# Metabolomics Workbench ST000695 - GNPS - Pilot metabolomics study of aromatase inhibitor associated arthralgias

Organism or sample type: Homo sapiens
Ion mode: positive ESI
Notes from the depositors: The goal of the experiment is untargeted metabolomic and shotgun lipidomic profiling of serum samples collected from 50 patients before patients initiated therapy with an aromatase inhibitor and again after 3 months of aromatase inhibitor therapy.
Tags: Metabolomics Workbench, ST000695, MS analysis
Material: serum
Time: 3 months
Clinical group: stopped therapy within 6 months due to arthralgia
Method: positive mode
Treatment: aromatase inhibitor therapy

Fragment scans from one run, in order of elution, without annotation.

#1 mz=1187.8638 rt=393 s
1187.862:121 810.595:20 809.590:104 808.583:395 807.568:153 806.563:274 786.589:26 785.585:308 784.583:999 783.574:42 782.564:79 773.588:47 772.586:92 759.570:43 758.563:76 747.494:21 184.073:98

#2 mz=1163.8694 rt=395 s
1163.868:27 808.585:20 786.596:50 785.581:657 784.581:999 760.578:33 759.569:278 758.566:469 731.602:29 184.073:106

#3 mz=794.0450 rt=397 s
786.589:453 785.586:999 784.583:680 185.076:47 184.073:378

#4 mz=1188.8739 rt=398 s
811.600:24 810.594:88 809.585:247 808.579:460 807.567:35 796.575:22 793.587:22 792.584:56 786.588:94 785.584:570 784.581:999 773.583:38 772.577:40 767.575:53 766.574:83 759.571:38 758.573:64 184.073:109

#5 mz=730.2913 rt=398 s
728.216:37 712.604:54 695.489:72 589.532:218 589.512:320 185.075:60 184.073:999 124.998:37

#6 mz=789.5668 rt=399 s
789.574:999 784.593:25 784.566:16 772.583:43 731.601:595 730.479:117 611.506:12 606.492:21 186.077:19 185.076:15 184.073:174

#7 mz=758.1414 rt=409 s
185.076:37 184.073:999 125.000:22

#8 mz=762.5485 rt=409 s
760.137:100 186.078:247 185.076:513 184.073:999 125.000:50 86.098:21

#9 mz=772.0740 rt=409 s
772.072:127 766.573:47 764.593:26 763.583:27 762.587:35 761.585:505 760.580:586 724.497:71 723.492:81 600.505:41 599.495:58 577.516:24 504.341:26 185.076:63 184.073:999

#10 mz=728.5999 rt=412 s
710.587:999 587.528:508 586.523:65 585.519:58 566.551:77 548.538:487 532.535:36 530.527:139 518.532:32 392.283:32 391.277:45 390.275:45 339.281:46 338.275:126 337.272:61 282.282:36 264.267:294 236.237:102

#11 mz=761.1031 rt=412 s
759.141:23 758.136:30 185.076:110 184.073:999 125.000:57 86.098:28

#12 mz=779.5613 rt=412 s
779.563:999 761.594:100 761.556:19 760.583:258 739.480:12 739.440:13 720.533:29 720.515:31 651.438:48 638.538:35 638.434:27 636.566:15 607.559:38 596.535:53 577.510:43 504.340:64 478.328:57 184.073:114

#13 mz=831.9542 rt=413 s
812.603:169 811.602:999 810.597:904 773.513:28 649.513:24 185.076:40 184.072:466

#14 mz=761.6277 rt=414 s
759.140:124 497.340:22 185.076:425 184.073:999 125.000:62 86.098:28

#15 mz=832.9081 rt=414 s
813.602:136 812.605:360 811.601:497 810.597:287 787.602:36 774.511:48 773.507:983 649.514:999 627.530:90 185.077:38 184.073:314 146.982:37

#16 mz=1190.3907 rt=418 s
1190.378:202 834.594:52 811.603:107 810.599:469 809.580:87 808.580:674 788.613:50 787.601:166 786.597:999 784.568:31 782.560:34 774.597:82 772.618:25 771.615:31 760.580:206 749.517:39 625.504:34 184.072:119

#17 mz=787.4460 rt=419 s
785.076:213 604.534:27 525.374:44 524.368:35 185.076:355 184.962:65 184.849:21 184.073:999 125.000:94 86.098:42

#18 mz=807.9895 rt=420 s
788.603:340 787.602:999 786.598:841 185.076:46 184.073:481

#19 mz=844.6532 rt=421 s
844.648:160 786.597:999 184.073:117

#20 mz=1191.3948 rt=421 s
1191.387:38 811.601:74 810.599:470 809.586:47 808.582:48 788.605:22 787.599:190 786.599:999 184.073:65

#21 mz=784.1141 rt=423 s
782.563:28 782.057:21 763.590:23 762.584:33 761.585:25 760.584:27 185.076:51 184.073:999 124.999:24

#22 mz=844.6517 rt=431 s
844.643:242 786.599:999 184.073:121

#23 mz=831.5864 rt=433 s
831.590:999 823.056:15 813.626:36 812.613:193 810.627:14 810.604:19 791.512:20 786.605:85 773.621:41 773.568:17 772.586:27 689.455:64 629.555:32 528.347:63 517.324:28 506.364:49 185.076:32 184.073:111

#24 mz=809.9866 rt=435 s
807.638:76 794.602:24 789.617:51 788.615:85 787.606:41 786.593:100 785.642:80 782.611:37 781.613:29 750.573:38 750.529:54 750.499:75 749.513:35 626.573:39 626.528:30 625.515:21 185.075:25 184.073:999

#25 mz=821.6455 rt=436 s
814.621:43 813.618:587 812.617:615 763.604:999 762.603:77 185.077:91 184.074:862

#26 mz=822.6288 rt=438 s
822.632:999 814.617:6 813.612:6 764.605:178 763.599:22 185.077:12 184.073:159

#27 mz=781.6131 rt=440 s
781.615:999 722.543:202 640.567:59 639.562:8 638.556:6 612.541:6 598.552:116 184.073:24

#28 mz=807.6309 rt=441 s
807.627:999 785.652:7 762.602:19 748.560:180 720.552:5 624.568:112 579.528:9 185.077:10 184.073:80

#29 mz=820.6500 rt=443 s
762.598:999 184.073:383

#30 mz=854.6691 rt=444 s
854.669:168 796.618:999 219.174:41 184.073:120

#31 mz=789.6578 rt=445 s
787.080:135 525.373:30 185.077:397 184.074:999 125.001:60 86.099:26

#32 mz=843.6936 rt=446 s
843.694:129 785.649:999 184.074:179

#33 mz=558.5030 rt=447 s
558.508:78 541.480:33 523.471:999 313.272:164 285.242:152

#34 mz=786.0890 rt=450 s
767.637:22 185.076:25 184.073:999 124.999:22

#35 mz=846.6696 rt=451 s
846.663:187 788.613:999 184.073:109

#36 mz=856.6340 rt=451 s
856.638:999 798.626:252 797.626:14 797.512:6 796.632:11 184.073:131

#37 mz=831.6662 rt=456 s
773.651:999 184.073:477

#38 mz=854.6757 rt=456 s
854.670:318 796.618:999 795.511:26 184.072:100

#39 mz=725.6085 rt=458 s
708.470:159 667.251:68 667.221:77 666.481:138 665.453:107 652.427:53 652.401:46 651.212:37 596.347:35 575.529:54 575.500:54 542.493:88 364.248:76 313.267:51 311.254:45 59.063:999

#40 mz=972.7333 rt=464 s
972.728:999 954.719:962 912.577:31 810.640:26 792.692:25 778.651:30 648.622:188 630.613:837 612.601:123 600.606:25 354.185:37 264.267:151

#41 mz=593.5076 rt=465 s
575.563:95 575.518:285 575.493:999 535.350:184 339.291:110 337.281:109 337.266:109 313.285:228 195.035:249 147.114:24

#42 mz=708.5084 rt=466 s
708.501:999 667.250:185 667.229:236 667.204:11 663.452:556 607.416:32 607.382:314 551.327:215 495.284:29 495.264:150 439.212:27 439.197:44 184.077:35

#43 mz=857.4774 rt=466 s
857.478:119 799.663:999 195.037:64 184.074:162

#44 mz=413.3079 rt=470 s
413.309:999 404.302:280 311.010:135 293.003:712 264.265:47 250.996:167 232.981:652 222.016:57 180.959:26 162.944:132 148.887:76 86.098:71 81.070:26

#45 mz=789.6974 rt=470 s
787.126:29 771.661:59 186.077:113 185.076:323 184.073:999 125.000:24

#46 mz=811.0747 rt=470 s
808.610:44 808.538:29 808.034:47 808.001:47 787.662:109 786.589:29 785.628:29 776.580:40 752.571:54 751.576:999 751.506:28 750.618:34 750.567:225 627.585:645 627.533:64 626.583:183 184.072:539 86.097:29

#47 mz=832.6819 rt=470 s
803.120:30 774.633:999 773.501:36 670.626:21 652.619:25 649.505:23 612.608:27 184.072:168

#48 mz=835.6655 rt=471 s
835.660:999 832.950:6 776.588:210 652.596:117

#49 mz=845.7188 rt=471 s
845.714:134 787.662:999 184.073:180

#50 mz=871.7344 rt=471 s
871.729:113 813.677:999 184.072:175

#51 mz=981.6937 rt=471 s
981.688:208 787.663:999 184.073:135

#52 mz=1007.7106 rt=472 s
1007.703:196 813.680:999 184.072:120

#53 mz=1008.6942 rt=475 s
814.685:999 813.679:127 184.073:117

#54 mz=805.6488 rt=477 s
805.647:999 802.693:24 801.690:128 796.599:51 792.547:19 788.686:19 787.646:92 774.615:38 762.535:95 750.585:18 747.601:156 746.480:59 622.482:88 386.282:18 385.269:20 185.078:46 184.073:263 125.001:21

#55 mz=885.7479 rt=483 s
885.742:90 827.690:999 826.656:26 825.667:25 184.073:123

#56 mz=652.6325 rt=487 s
652.634:999 635.549:22 634.656:14 634.602:95 634.578:12 617.569:20 617.546:168 616.585:12 576.583:10 575.495:14 547.466:17 379.282:11 355.318:38 355.279:9 337.274:22 311.297:8 236.234:24 59.062:152

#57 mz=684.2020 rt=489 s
684.199:999 682.005:8 489.052:12 475.002:9 429.086:246 400.982:23 359.025:18 355.070:106 341.016:152 324.988:9 295.101:12 281.049:30 266.997:17 225.044:7 221.083:42 207.031:20 147.065:12 73.049:7

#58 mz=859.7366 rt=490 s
859.729:140 801.679:999 184.073:177

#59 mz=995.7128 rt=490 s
995.707:185 801.678:999 184.073:124

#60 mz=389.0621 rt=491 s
389.068:51 371.056:191 195.036:999 134.979:39 116.968:266
